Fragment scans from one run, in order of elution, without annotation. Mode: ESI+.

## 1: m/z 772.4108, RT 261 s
strong (>30%): 699.3165 755.3831 772.4108
medium (5-30%): 184.0723 535.2005 579.2686 643.2581
weak (<5%): 283.1718 479.1367 591.2675 616.1826

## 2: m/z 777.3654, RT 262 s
strong (>30%): 616.1772 777.3671
medium (5-30%): 618.1910
weak (<5%): 617.1605 617.1835 717.3015 717.3773 759.5189

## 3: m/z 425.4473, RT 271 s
strong (>30%): 88.1133
medium (5-30%): 88.0771 425.4450
weak (<5%): 239.1483 240.1506

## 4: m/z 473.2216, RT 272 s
strong (>30%): 417.1588 473.2221
medium (5-30%): 147.0205 165.0310 210.9918 229.0027 305.0341 361.0963
weak (<5%): 117.0097 147.1165 159.0209 215.0828 225.0673 387.1470

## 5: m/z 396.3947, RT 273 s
strong (>30%): 59.0643 396.3951
medium (5-30%): 379.2815
weak (<5%): 57.0730 337.1953 379.3310 379.3530 379.3736

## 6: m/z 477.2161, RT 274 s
strong (>30%): 279.1145 335.1771 361.0972 417.1584
medium (5-30%): 213.1651 215.1427 223.0517 271.2061 305.0345 477.2162
weak (<5%): 159.0798 193.0407 205.0403 243.1752 297.1267

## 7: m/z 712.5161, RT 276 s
strong (>30%): 712.5079
medium (5-30%): 88.1145 621.3060 694.3640
weak (<5%): 89.1186 119.0834 414.2728 475.2619 565.2610 572.1526 616.1560 616.1797 623.2974 623.3487 625.3923 625.4216 644.2752 644.3052 652.1348 652.2926 668.3011 668.4153 677.4761 695.5037

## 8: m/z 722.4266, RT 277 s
strong (>30%): 621.3094 722.4265
medium (5-30%): 102.1295
weak (<5%): 100.1130 101.1100 509.1836 565.2469 623.3181

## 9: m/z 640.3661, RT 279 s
strong (>30%): 623.3151
medium (5-30%): 455.1296 510.1892 511.1918 566.2520 567.2542
weak (<5%): 223.0523 224.0554 272.2095 279.1151 280.1184 335.1780 336.1812 337.1843 454.1271 509.1861 622.3141

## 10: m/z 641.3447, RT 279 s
strong (>30%): 624.3198
medium (5-30%): 511.1922 512.1947 567.2543 568.2576 641.3473
weak (<5%): 455.1295 456.1321 510.1877 623.3171

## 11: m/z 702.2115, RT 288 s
strong (>30%): 355.0685 371.1004 429.0874 445.1198 702.2089
medium (5-30%): 223.0635 266.9992 281.0495 297.0828 341.0160 369.2206 643.2869 644.2958 667.1743
weak (<5%): 147.0662 184.0751 284.3287 315.0942 453.3612 463.1310 467.3810 517.2886 519.1329 616.1796 661.2866 667.5338 684.5338 685.1705

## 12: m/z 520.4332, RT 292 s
strong (>30%): 102.1290 520.4338
medium (5-30%): 88.1122 485.4159 503.3068
weak (<5%): 60.0855 100.1150 101.0656 101.1098 133.0849 184.0664 184.0791 394.2281 413.2622 419.3082 419.3212 458.8370 485.4461 502.3296 502.4102 503.2774 503.3408

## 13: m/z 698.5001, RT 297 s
strong (>30%): 638.1588 698.4926
medium (5-30%): 521.1163 594.1630
weak (<5%): 59.0632 74.0984 498.1475 521.1364 521.1570 594.1859 639.4026 639.4633 656.1584 656.1783 657.3074 657.3385

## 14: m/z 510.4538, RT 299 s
strong (>30%): 469.3824 510.4519
medium (5-30%): 88.1141 184.0739 423.3375 451.3752 475.4600 493.4391
weak (<5%): 111.1115 173.0763 419.3553 428.3822 457.4453 461.3583 469.3094 469.3391 475.4384 493.3375 493.3993

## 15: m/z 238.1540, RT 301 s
strong (>30%): 238.1534
medium (5-30%): 84.0841 87.0429 88.1102 98.9781 112.0561 129.0720 136.0501 154.0726 154.0981 155.0794 155.1151 196.1095 196.1426 221.1522
weak (<5%): 57.0778 59.0529 88.0742 91.0555 95.0279 112.0494 117.0737 137.0331 137.0736 154.0555 179.0874 196.9196 203.0933

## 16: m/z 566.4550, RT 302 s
strong (>30%): 399.2900 566.4538
medium (5-30%): 133.0639 549.3150
weak (<5%): 88.1116 104.1074 124.9947 184.0735 249.2235 397.3303 425.3975 437.1849 455.1237 455.1418 493.2339 493.2520 525.3229 549.3426 549.3673 549.4442

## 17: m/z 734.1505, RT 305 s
strong (>30%): 616.1755 638.1572 734.1458
medium (5-30%): 184.0713 521.1440 594.1644 674.2300
weak (<5%): 414.2957 415.3107 498.1420 549.4772 674.1667 699.5845

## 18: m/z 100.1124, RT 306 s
strong (>30%): 55.0579 83.0874 100.1142
medium (5-30%): 58.0688

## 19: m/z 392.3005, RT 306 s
strong (>30%): 149.0230 150.0269
medium (5-30%): 167.0342 168.0360 280.1631
weak (<5%): 57.0727 71.0877 113.1322 114.1372 279.1566

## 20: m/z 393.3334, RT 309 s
strong (>30%): 149.0222 150.0256 393.3328
medium (5-30%): 151.0282 167.0341 168.0346 169.0398 375.3610
weak (<5%): 57.0748 58.0745 71.0885 113.1341 114.1358 137.1293 191.1813 262.1503 263.1611 280.1647 281.1674 281.1873 297.9117 306.2213 310.1889 310.2393 376.2976

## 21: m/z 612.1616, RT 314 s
strong (>30%): 223.0645 281.0503 297.0831 355.0714 612.1638
medium (5-30%): 207.0307 266.9962 299.0613 595.1379 595.1529
weak (<5%): 265.0188 371.1077 373.0871 457.0285 487.0521 595.1179

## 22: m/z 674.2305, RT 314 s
strong (>30%): 614.1801 616.1754 674.2236
medium (5-30%): 557.1639
weak (<5%): 657.4300

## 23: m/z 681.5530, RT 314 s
strong (>30%): 622.4755 681.5518
medium (5-30%): 498.4846
weak (<5%): 59.0637 468.4736 474.4682 492.4784 509.1885 621.2874 621.3114 664.4517 679.3818

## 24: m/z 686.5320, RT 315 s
strong (>30%): 184.0732 638.4530 675.5426
medium (5-30%): 514.4553 545.4507 645.3080 657.5422 676.5331 686.5283
weak (<5%): 146.9834 474.4696 515.4657 639.4786 676.5661

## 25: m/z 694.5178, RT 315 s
strong (>30%): 579.5355 694.5159
medium (5-30%): 474.4709 492.4777 621.3386 664.9807
weak (<5%): 74.0983 86.0987 219.1749 220.1779 253.2565 280.2599 429.3597 445.3797 448.7740 475.4690 493.4868 601.0770 616.1677 621.3152 634.1581 654.4211 665.4752 677.4597 677.5043

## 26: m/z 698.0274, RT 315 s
strong (>30%): 514.4597 515.4621 638.4504 639.4540
medium (5-30%): 594.1694 638.1590 698.0252
weak (<5%): 146.9821 521.1437 656.1753

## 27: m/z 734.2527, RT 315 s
strong (>30%): 616.1754
medium (5-30%): 674.2322 676.5464 734.2487
weak (<5%): 184.0729 638.1597

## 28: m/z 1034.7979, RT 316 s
strong (>30%): 697.5252 1034.7906
medium (5-30%): 514.4518 638.4512 644.3268 698.5284
weak (<5%): 643.3024 643.3344 644.2902 697.4524 697.6545

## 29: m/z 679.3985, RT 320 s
strong (>30%): 679.3968
medium (5-30%): 59.0635 184.0736 619.1866 621.3448
weak (<5%): 124.9996 185.0749 617.1770 618.1874 621.3824

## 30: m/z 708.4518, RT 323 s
strong (>30%): 88.1136 525.5059 649.5003
medium (5-30%): 259.2051 495.4934 501.4801 519.5042 524.5048 593.5126 621.3278 621.3600 691.4092
weak (<5%): 494.4947 523.4771 648.1727 648.4904 651.4272 678.3539 678.9864 691.4871

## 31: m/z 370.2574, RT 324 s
strong (>30%): 370.2575
medium (5-30%): 88.1147 162.9490 208.1630 222.0173 227.1384 262.2521 353.3431 361.2543
weak (<5%): 59.0598 86.0943 91.0519 93.0724 104.1043 118.9162 118.9252 184.0643 197.1304 241.1403 264.2686 335.3344 352.2435

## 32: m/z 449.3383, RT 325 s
strong (>30%): 59.0630 431.3796 449.3413
medium (5-30%): 165.0916
weak (<5%): 59.0905 69.0716 149.0260 150.0218 166.0919 205.1211 206.1201 350.3415 366.2217 389.3439 419.2315 432.3380

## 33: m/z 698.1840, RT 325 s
strong (>30%): 638.1557 698.1761
medium (5-30%): 515.4622 521.1386 594.1618 639.4516 656.1646
weak (<5%): 653.4473

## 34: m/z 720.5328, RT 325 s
strong (>30%): 720.5301
medium (5-30%): 184.0743 518.4952 616.1748 621.3496 690.9989
weak (<5%): 100.1145 185.0764 280.2598 313.1334 313.1604 346.0170 391.2729 391.2870 429.3712 461.7900 466.3645 469.3625 500.4616 500.4833 579.5266 605.5674 616.1554 616.1941 621.3015 680.4158 680.4449 691.4797

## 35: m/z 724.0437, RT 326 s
strong (>30%): 540.4746 541.4775 664.4688 665.4681
medium (5-30%): 724.0361
weak (<5%): 501.4873 519.4996 721.2544

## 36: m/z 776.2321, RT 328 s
strong (>30%): 355.0703 371.1020 776.2328
medium (5-30%): 223.0633 266.9991 281.0517 297.0822 341.0180 429.0894 445.1215 503.1061 741.1967
weak (<5%): 147.0645 149.0438 184.0724 207.0317 221.0829 389.1119 415.0393 519.1392 593.4528 616.1776 617.1777 717.4531 725.1671

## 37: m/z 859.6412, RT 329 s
strong (>30%): 413.2663 859.6300
medium (5-30%): 469.3661

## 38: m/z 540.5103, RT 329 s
strong (>30%): 540.5116
medium (5-30%): 59.0628 327.2139 523.4382
weak (<5%): 85.0331 177.1179 487.4647 505.4429 523.3785

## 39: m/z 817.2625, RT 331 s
strong (>30%): 800.5170 817.2614
medium (5-30%): 59.0640 179.1079 219.1737 470.2348 526.3009 582.3494 616.1873 632.3141 699.5439
weak (<5%): 184.0708 220.1772 235.1713 308.1223 339.2921 390.3094 564.3441 614.1896 628.5179 688.3750 688.4152 744.4510 744.4643 764.5128 764.5450 779.1103 800.5616

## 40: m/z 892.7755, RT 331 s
strong (>30%): 614.5233 615.5261
medium (5-30%): 613.5199 875.5549
weak (<5%): 165.0912 327.2910 328.2921 429.3735 805.5648

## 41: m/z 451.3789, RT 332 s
strong (>30%): 451.3769
medium (5-30%): 151.0777 165.0928 177.0900 179.1038 251.1605 279.1932 293.2126 307.2288 321.2436 352.3649 355.3014 373.3062 391.3184 409.3307
weak (<5%): 57.0742 59.0619 71.0878 85.1028 155.1752 163.0764 181.0788 191.1035 207.1353 215.1423 219.1407 265.1776 433.4344

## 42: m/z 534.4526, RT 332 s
strong (>30%): 88.1134 534.4540
medium (5-30%): 397.0385 439.1335
weak (<5%): 88.0820 143.1232 397.0586 411.0865

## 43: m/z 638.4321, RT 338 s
strong (>30%): 621.3100 638.4341
medium (5-30%): 88.1126 335.1791 509.1837 565.2500
weak (<5%): 223.0527 271.2042 279.1149

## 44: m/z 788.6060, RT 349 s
strong (>30%): 603.5326 730.5367
medium (5-30%): 184.0726 647.5034

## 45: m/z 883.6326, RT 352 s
strong (>30%): 606.5463 883.6214
medium (5-30%): 604.5319 605.5348 725.5556 823.5237 866.5670
weak (<5%): 100.1119 262.0562 520.4992 603.5374 666.4617 720.4153 720.4260 764.4421 782.5370 796.4797 848.6438 865.5813 866.5963 866.6488

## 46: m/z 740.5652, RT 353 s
strong (>30%): 184.0729 599.5004 703.5842 725.5536
medium (5-30%): 146.9821 312.2706 542.4922 557.4626 557.5108 595.4821 597.5125 625.5153 666.4951 681.4357 681.5131 719.4488 723.5310
weak (<5%): 363.2696 535.4679 551.5057 557.4467 557.4971 725.5997

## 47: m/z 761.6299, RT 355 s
strong (>30%): 703.5744
medium (5-30%): 184.0732 761.6268

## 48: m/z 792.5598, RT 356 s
strong (>30%): 603.5334 792.5541
medium (5-30%): 184.0726 775.5458
weak (<5%): 705.5767

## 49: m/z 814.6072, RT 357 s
strong (>30%): 629.5396 756.5511
medium (5-30%): 184.0719 627.5327 628.5368
weak (<5%): 341.3052 342.3065 343.3116 755.4548

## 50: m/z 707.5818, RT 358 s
strong (>30%): 707.5884
medium (5-30%): 184.0733 185.0765 186.0770
weak (<5%): 187.0803 188.0862 689.5708 704.5862

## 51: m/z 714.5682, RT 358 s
strong (>30%): 184.0734 573.4887 666.4817 703.5728
medium (5-30%): 542.4916 704.5786 714.5576
weak (<5%): 520.5145 599.5085 667.4822

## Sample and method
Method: positive mode
Run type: pooled QC
Dataset: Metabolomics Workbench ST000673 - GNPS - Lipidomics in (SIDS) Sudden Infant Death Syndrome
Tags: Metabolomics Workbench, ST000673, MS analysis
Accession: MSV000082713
